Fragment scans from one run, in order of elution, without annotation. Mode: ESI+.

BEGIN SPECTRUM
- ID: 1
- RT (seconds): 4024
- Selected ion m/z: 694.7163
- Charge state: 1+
    311.3833	5
    339.3366	5
    618.4446	5
    631.8422	5
    634.5302	14
    636.1195	10
    636.8030	100
    652.1630	6
    658.6362	8
    659.6489	7
    675.9652	6
    676.6569	57
    677.7925	43
    685.7955	6
END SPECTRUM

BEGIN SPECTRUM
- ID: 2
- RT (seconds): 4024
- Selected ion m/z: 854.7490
    183.9555	43
    480.5421	2
    553.4957	9
    554.5041	22
    555.4905	20
    577.5632	20
    578.5837	71
    579.5634	100
    580.5021	31
    581.5053	34
    795.6589	5
    836.0757	5
    837.0354	12
    837.6829	33
END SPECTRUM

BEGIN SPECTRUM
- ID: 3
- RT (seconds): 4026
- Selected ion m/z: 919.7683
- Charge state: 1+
    619.7160	22
    637.4848	13
    639.1525	40
    647.6312	14
    736.7848	21
    831.8085	19
    832.8177	19
    837.7180	47
    859.6434	86
    860.8182	100
    900.9898	28
    901.9366	78
    902.9795	20
    910.3912	18
END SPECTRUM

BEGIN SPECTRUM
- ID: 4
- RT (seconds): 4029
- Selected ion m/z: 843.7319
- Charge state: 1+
    184.0188	100
    184.9630	4
    719.7488	2
    825.8116	25
END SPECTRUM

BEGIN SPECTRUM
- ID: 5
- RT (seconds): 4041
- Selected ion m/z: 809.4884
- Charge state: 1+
    340.0358	15
    435.4944	100
    749.7000	3
    791.7413	7
    792.5446	15
END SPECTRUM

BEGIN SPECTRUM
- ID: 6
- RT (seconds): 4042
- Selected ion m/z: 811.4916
    340.0048	18
    342.0106	13
    417.4313	50
    418.5114	34
    419.4525	44
    435.4376	100
    436.4833	87
    437.4836	96
    751.5830	45
    752.5825	26
    767.7855	11
    792.7192	13
    793.8199	32
    794.5303	41
END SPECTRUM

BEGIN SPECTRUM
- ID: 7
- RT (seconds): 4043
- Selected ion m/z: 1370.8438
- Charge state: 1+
    341.1724	100
    776.8005	66
    793.8265	64
    823.6198	58
    912.7749	68
    982.9410	55
    1150.1014	74
    1197.3132	55
    1263.9230	59
    1275.8663	74
    1276.4811	59
    1312.1707	71
    1313.1307	56
    1353.2152	71
END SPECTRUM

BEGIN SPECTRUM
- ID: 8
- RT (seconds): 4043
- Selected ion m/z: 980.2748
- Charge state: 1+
    147.0655	29
    149.0448	93
    221.0843	81
    225.0429	68
    239.0948	27
    266.9989	28
    281.0510	100
    282.0512	36
    285.0095	44
    299.0615	61
    341.0175	72
    342.0180	35
    355.0699	32
    359.0284	49
END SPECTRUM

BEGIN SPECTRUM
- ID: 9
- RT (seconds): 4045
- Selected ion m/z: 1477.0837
    601.5596	56
    602.6594	30
    855.5782	7
    856.5361	9
    857.6074	7
    873.6079	23
    874.6179	19
    875.5703	100
    876.5378	94
    877.6080	9
    882.5470	9
    899.5247	9
    900.6566	12
    902.6128	8
END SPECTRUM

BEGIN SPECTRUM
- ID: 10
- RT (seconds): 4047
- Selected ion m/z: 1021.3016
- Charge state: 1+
    584.6596	17
    612.6260	23
    613.6887	28
    641.6445	24
    658.7576	60
    659.7459	23
    660.5485	17
    711.6101	31
    898.8809	26
    951.1143	21
    961.7346	48
    962.7238	38
    1002.9747	68
    1003.9966	100
END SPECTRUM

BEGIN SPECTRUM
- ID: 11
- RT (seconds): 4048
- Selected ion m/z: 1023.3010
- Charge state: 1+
    270.2752	39
    351.2606	35
    388.2306	37
    490.5444	34
    587.6716	40
    614.8746	44
    615.8259	48
    749.9418	64
    837.9219	36
    929.0291	65
    980.2930	41
    987.6998	31
    1005.5300	100
    1006.2241	61
END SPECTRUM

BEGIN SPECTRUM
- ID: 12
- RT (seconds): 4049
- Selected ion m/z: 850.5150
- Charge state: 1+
    97.1006	4
    124.9994	3
    146.9817	29
    184.0732	100
    185.0766	4
    274.9684	3
    645.6179	17
    667.6013	13
    791.5923	37
END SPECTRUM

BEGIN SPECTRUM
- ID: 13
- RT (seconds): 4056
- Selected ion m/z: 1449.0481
    574.7075	32
    601.6575	27
    847.5708	52
    848.7836	57
    849.6910	43
    850.6494	29
    855.6447	45
    871.6033	37
    872.7063	39
    873.6761	100
    874.6011	55
    875.6787	58
    876.6373	46
    1430.7440	29
END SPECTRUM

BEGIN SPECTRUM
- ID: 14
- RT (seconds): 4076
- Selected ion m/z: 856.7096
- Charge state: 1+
    183.9878	100
    185.0621	6
    592.6411	2
    673.7740	4
    715.7679	12
    797.7847	5
    838.2164	2
    839.0975	6
    839.9520	2
END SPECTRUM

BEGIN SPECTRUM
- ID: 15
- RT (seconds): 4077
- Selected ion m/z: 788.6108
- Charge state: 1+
    184.0054	100
    184.9598	3
    364.3021	8
    392.3591	9
    397.3798	4
    448.4205	4
    476.4493	19
    552.6686	4
    603.6150	9
    647.7286	23
    729.7158	4
    769.8908	4
    770.8232	15
    771.8405	3
END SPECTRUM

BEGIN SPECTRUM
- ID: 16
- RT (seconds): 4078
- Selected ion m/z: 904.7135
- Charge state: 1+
    183.9964	88
    581.5236	36
    603.6884	26
    605.6632	24
    629.6324	41
    649.6552	11
    721.8244	13
    844.0809	13
    844.7457	80
    845.7411	100
    846.7806	9
    886.2570	9
    886.9895	31
    887.8206	29
END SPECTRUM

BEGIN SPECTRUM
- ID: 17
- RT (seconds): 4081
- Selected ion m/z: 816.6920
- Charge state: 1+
    184.0016	100
    185.0309	7
    393.3642	2
    476.4793	3
    477.4238	5
    478.4898	6
    519.5717	3
    545.6110	5
    575.6022	3
    631.7709	6
    675.7478	62
    757.4921	8
    798.8146	15
    799.8600	12
END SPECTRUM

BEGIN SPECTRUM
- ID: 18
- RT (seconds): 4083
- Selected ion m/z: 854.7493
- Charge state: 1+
    183.9807	12
    553.4789	54
    579.5784	100
    580.1901	3
    581.5005	14
    836.0126	2
    837.0773	8
    837.7303	18
END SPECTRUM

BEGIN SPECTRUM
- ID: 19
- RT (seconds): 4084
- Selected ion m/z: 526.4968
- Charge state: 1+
    268.2999	1
    269.3027	1
    296.3309	1
    297.3347	1
    507.5693	1
    526.4976	100
END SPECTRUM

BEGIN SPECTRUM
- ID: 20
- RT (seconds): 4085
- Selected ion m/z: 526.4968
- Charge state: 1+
    508.6062	72
    509.4758	100
END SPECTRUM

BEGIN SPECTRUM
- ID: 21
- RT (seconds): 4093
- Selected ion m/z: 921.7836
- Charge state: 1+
    465.5236	21
    521.5617	16
    522.5931	21
    551.6272	24
    552.5844	37
    593.5919	13
    639.0883	16
    647.5631	100
    648.5691	79
    839.7650	16
    861.7551	21
    862.6790	23
    903.8534	34
    904.8151	16
END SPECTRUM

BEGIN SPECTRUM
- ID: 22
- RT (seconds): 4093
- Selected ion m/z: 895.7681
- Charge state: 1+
    124.9996	4
    146.9816	3
    184.0730	100
    185.0766	10
    207.9990	3
    456.0206	2
    487.2202	3
END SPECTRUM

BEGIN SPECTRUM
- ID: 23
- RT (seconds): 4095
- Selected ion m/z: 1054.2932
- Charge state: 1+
    149.0447	75
    221.0841	98
    225.0425	49
    239.0945	30
    281.0511	94
    282.0517	32
    285.0094	37
    299.0616	62
    341.0173	66
    342.0183	28
    355.0700	100
    356.0711	49
    359.0283	42
    415.0357	31
END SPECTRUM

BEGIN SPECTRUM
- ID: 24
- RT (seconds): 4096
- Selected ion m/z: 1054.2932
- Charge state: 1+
    147.0656	17
    149.0447	54
    221.0842	82
    225.0428	44
    239.0948	24
    266.9988	17
    281.0510	81
    285.0095	33
    299.0616	54
    341.0175	60
    355.0699	100
    359.0284	42
    400.9845	18
    415.0366	32
END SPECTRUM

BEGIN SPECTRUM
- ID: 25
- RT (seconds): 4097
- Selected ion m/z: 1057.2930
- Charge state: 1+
    149.0447	62
    221.0841	100
    222.0848	28
    225.0430	43
    281.0510	73
    282.0513	37
    285.0091	25
    299.0614	54
    341.0176	44
    342.0182	25
    343.0155	25
    355.0697	60
    356.0713	49
    357.0677	38
END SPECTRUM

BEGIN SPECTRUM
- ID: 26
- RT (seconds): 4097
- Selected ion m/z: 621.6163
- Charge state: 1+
    141.1209	18
    155.0741	31
    169.1163	26
    183.1053	33
    197.1467	28
    211.1920	28
    225.2147	37
    239.2625	35
    297.2770	42
    309.3159	58
    347.3957	61
    365.3899	100
    565.3587	15
    603.6792	21
END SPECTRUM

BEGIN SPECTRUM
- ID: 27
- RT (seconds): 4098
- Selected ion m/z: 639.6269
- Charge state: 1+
    201.1556	22
    202.0007	6
    255.1926	8
    397.4073	8
    433.2209	5
    440.4685	7
    537.5183	5
    565.5619	7
    579.6298	13
    580.4111	8
    583.3654	16
    621.6739	100
    622.6470	29
    631.3034	8
END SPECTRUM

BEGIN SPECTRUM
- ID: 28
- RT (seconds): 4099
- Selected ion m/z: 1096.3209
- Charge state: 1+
    464.5131	18
    512.5312	26
    633.6693	22
    735.8197	18
    858.1498	16
    927.0110	23
    981.9921	19
    995.4563	18
    1012.3569	20
    1037.1710	45
    1038.2052	29
    1039.0330	17
    1079.2744	100
    1080.3096	55
END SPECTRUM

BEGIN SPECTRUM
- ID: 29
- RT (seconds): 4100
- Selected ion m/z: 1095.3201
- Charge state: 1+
    329.1129	14
    388.2303	13
    459.3135	15
    484.3100	14
    490.2680	30
    491.4725	21
    518.5109	17
    785.6775	15
    1034.3186	23
    1035.0316	16
    1036.5719	24
    1058.9188	16
    1077.2515	100
    1078.2357	88
END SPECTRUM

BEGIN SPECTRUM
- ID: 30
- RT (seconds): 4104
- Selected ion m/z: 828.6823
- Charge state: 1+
    184.0250	100
    392.3683	5
    437.5208	2
    509.5880	2
    588.5182	2
    629.6451	3
    687.7888	5
    768.8911	3
    769.7006	3
    810.2673	2
    810.9595	6
    811.8569	3
END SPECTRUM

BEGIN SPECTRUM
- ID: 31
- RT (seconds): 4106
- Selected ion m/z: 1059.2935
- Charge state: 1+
    280.9749	51
    283.1081	36
    355.0840	59
    356.0073	71
    357.0860	100
    358.0615	60
    359.1010	34
    430.1471	32
    431.1396	39
    505.1106	43
    506.1300	34
    507.0771	44
    1041.0958	34
    1042.1699	78
END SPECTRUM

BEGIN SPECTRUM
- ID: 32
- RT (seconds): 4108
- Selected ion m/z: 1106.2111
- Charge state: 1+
    296.3313	5
    297.3347	4
    535.6010	2
    552.6085	57
    553.6112	100
    554.6142	45
    555.6152	4
END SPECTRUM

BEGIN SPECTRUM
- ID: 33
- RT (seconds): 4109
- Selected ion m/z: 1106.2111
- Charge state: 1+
    552.7864	79
    553.6393	100
    554.5748	30
END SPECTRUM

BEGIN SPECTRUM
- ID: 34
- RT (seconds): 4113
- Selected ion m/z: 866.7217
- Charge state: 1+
    95.0852	4
    109.1009	5
    121.1012	3
    146.9818	15
    184.0732	100
    207.9980	3
    521.4564	17
    621.4850	4
    661.6066	3
    682.6453	12
    683.6539	37
    806.6368	4
    807.6459	16
    808.5493	4
END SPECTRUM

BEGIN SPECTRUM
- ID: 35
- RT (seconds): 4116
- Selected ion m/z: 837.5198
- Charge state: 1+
    340.0203	14
    445.5149	54
    463.4866	100
    777.7620	4
    778.7499	18
    818.6193	2
    820.3154	19
END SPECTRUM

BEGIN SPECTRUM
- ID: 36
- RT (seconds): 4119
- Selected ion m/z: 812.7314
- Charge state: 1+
    184.1258	5
    207.9480	4
    474.5325	10
    537.6072	100
    539.5493	9
    553.6708	4
    627.6427	11
    725.6140	3
    753.7016	14
    754.6765	5
    769.7946	2
    793.5314	3
    794.6377	16
    795.7084	42
END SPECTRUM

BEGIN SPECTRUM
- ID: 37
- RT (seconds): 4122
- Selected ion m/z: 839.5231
    340.0027	11
    342.0223	9
    445.5350	37
    446.5440	25
    463.4813	81
    464.5552	54
    564.6663	7
    762.7169	11
    779.6912	72
    780.7019	100
    792.6741	20
    795.8488	6
    820.7236	8
    822.3163	56
END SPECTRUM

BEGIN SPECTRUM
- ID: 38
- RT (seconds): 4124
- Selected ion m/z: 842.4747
    184.0179	22
    287.2896	10
    313.3039	8
    392.3399	11
    495.5332	37
    521.5436	93
    543.5115	10
    569.5273	18
    571.6211	9
    575.6762	8
    597.5704	25
    625.6191	25
    825.0820	15
    825.8027	100
END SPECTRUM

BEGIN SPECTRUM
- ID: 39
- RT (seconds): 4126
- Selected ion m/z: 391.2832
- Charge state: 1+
    71.0467	12
    113.0108	31
    148.9620	100
    166.9641	17
    261.2030	12
    279.1065	97
    333.2315	2
    373.3329	16
    374.2452	3
END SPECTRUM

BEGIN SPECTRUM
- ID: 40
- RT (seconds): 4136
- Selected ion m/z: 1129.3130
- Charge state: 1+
    149.0448	62
    221.0841	100
    225.0426	60
    239.0945	25
    281.0510	79
    285.0092	31
    299.0617	46
    341.0175	54
    342.0174	26
    355.0697	81
    356.0688	28
    357.0663	22
    359.0277	42
    415.0358	24
END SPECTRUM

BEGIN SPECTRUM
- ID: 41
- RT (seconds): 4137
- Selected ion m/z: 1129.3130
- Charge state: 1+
    149.0446	72
    207.0320	25
    221.0841	100
    225.0426	63
    281.0505	81
    282.0514	28
    285.0094	41
    299.0613	55
    341.0172	73
    342.0175	29
    355.0697	88
    356.0700	31
    359.0280	45
    415.0363	24
END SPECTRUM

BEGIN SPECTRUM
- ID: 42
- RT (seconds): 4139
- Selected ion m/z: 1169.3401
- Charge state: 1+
    925.9410	13
    951.9694	12
    1023.7358	13
    1073.0953	16
    1082.1857	17
    1092.0487	19
    1095.0082	12
    1110.1689	27
    1134.0529	21
    1134.7654	16
    1140.3914	17
    1152.0936	100
    1159.5442	18
    1161.0870	20
END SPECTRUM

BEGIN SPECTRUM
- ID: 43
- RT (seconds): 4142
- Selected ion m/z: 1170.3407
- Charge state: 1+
    449.9010	11
    557.7448	13
    561.5422	29
    783.8236	10
    854.8438	9
    878.8746	10
    890.0612	13
    904.7480	9
    920.6714	21
    1086.2402	14
    1112.2958	17
    1154.1903	100
    1155.1323	21
    1156.5453	14
END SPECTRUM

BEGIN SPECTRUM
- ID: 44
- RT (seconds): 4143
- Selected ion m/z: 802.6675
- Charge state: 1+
    183.9761	100
    545.5580	3
    573.6367	3
    574.6410	2
    661.7072	9
    759.7425	2
    783.8260	5
    784.8237	8
    785.8557	3
END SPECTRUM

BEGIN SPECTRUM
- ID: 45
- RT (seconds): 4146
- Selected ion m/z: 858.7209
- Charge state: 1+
    184.0106	100
    185.0638	23
    186.0320	7
    510.5593	2
    535.5258	3
    536.6245	5
    602.6169	3
    673.8204	4
    717.7841	68
    798.9390	3
    799.8178	4
    840.1588	6
    841.0456	10
    841.8486	18
END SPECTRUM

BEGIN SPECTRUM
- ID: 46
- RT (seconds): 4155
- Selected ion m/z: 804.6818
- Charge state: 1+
    184.0296	100
    185.1133	5
    551.6995	2
    605.6519	28
    663.6957	5
    745.6310	5
    786.8306	6
    787.7372	5
END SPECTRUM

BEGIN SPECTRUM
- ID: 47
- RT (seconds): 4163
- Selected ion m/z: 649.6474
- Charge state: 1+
    127.0514	23
    141.1115	23
    155.0960	33
    169.0978	41
    183.1475	31
    197.1901	38
    211.1466	48
    225.1898	38
    253.2478	49
    267.2717	29
    297.3260	57
    337.3624	53
    375.4643	100
    631.7667	21
END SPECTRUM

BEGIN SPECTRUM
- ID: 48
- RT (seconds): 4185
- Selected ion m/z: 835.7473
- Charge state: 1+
    507.5710	16
    523.5547	20
    535.5193	18
    536.4884	23
    549.5358	16
    563.6888	27
    564.5516	28
    579.2319	35
    580.3541	17
    711.7421	44
    776.7435	100
    779.7834	21
    817.8420	35
    818.8052	55
END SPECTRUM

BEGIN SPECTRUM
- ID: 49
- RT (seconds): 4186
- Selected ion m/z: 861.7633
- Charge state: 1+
    93.8585	5
    104.9493	5
    122.0766	6
    141.0759	5
    184.0734	100
    185.0768	17
    186.0751	11
    298.6880	6
    348.6786	6
    414.3968	6
    501.7124	6
    560.8869	6
    799.1897	6
END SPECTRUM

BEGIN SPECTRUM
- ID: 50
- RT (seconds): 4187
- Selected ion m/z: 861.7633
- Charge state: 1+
    505.5580	12
    523.6576	12
    539.5985	11
    549.6707	24
    562.6776	11
    563.6754	15
    564.7285	16
    577.6917	15
    578.6488	13
    579.6309	11
    737.6845	15
    801.6384	25
    843.8046	47
    844.8506	100
END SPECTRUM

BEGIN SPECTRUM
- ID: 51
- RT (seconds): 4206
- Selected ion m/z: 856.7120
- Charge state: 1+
    184.0140	100
    573.5479	4
    574.5858	4
    592.5484	2
    599.6159	16
    600.6007	10
    601.5891	2
    602.6389	2
    627.6976	4
    628.6667	3
    837.8792	8
    838.8371	12
END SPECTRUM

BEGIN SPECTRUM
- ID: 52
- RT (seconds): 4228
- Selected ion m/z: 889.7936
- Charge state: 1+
    313.3151	20
    533.5494	24
    551.6606	44
    569.4769	23
    577.6070	39
    578.6044	21
    579.6984	32
    589.6310	26
    607.6021	19
    615.6755	21
    616.7013	20
    633.7455	21
    871.8530	69
    872.9174	100
END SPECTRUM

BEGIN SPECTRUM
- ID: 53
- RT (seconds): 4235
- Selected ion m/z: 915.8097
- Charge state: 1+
    95.0849	48
    97.1007	35
    182.0728	32
    313.2501	58
    319.7762	31
    351.2301	46
    448.3889	33
    520.1003	32
    559.4823	51
    565.5186	100
    577.4875	43
    623.5151	50
    645.4791	92
    659.5016	79
END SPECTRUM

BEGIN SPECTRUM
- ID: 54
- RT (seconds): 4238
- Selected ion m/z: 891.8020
    549.5740	73
    551.6354	36
    575.7217	75
    577.6714	98
    585.6147	36
    609.5990	49
    635.6486	80
    649.6388	39
    831.8953	100
    832.7703	33
    834.0682	35
    873.9252	80
    874.8784	68
    883.2808	33
END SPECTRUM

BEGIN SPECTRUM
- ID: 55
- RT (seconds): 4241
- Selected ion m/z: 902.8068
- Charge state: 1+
    577.6824	7
    578.6426	11
    579.6447	7
    601.6859	33
    602.6472	100
    603.6414	98
    604.6464	37
    605.6403	32
    628.7027	5
    629.7138	6
    631.6941	4
    867.9007	11
    884.9133	24
    885.9228	98
END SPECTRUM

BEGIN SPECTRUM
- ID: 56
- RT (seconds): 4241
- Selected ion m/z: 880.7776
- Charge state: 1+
    184.0732	100
    575.5034	31
    576.5071	20
    577.5182	16
    578.5220	10
    597.4850	35
    598.4890	22
    599.5005	15
    600.5036	10
    601.5193	15
    602.5224	11
    623.5011	21
    624.5037	15
    625.5154	10
END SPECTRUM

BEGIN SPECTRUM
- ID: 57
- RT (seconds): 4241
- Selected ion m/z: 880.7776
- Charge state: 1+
    184.0315	5
    535.5861	5
    575.6551	6
    576.6119	5
    597.6012	100
    598.6155	49
    599.6331	44
    600.6199	23
    623.6292	53
    624.6105	34
    625.6491	29
    626.6241	15
    820.7904	4
    821.7398	4
END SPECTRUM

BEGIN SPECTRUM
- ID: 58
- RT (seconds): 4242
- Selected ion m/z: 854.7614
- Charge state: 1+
    509.5983	67
    510.6091	100
    571.6900	15
    572.6021	25
    573.5846	19
    574.5868	10
    597.6497	35
    598.6058	96
    599.6365	31
    600.6699	22
    601.6067	10
    610.7106	17
    838.0294	10
    838.8802	63
END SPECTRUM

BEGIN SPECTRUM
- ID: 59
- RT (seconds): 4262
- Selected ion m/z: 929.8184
    578.5746	10
    579.5804	16
    580.6080	9
    601.5812	10
    628.6133	8
    629.6835	12
    630.6153	10
    645.5488	11
    655.6174	12
    656.6524	9
    673.5599	10
    911.8452	15
    912.8535	81
    929.8177	100
END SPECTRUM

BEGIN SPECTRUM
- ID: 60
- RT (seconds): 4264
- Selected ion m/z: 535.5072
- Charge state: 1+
    135.0108	38
    137.0777	19
    149.0989	27
    219.1491	18
    225.1882	46
    237.2912	36
    263.3289	30
    279.2916	19
    281.2160	100
    289.3041	51
    295.2437	34
    307.2996	96
    517.5150	45
    519.2030	24
END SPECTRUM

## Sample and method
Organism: Homo sapiens
Acquired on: LTQ Orbitrap Velos
This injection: material: Calu-3 2B4 cells; treatment: MERS-CoV delta16 mutant infection; method: lipidomics, positive mode; time: 3 hours
Project: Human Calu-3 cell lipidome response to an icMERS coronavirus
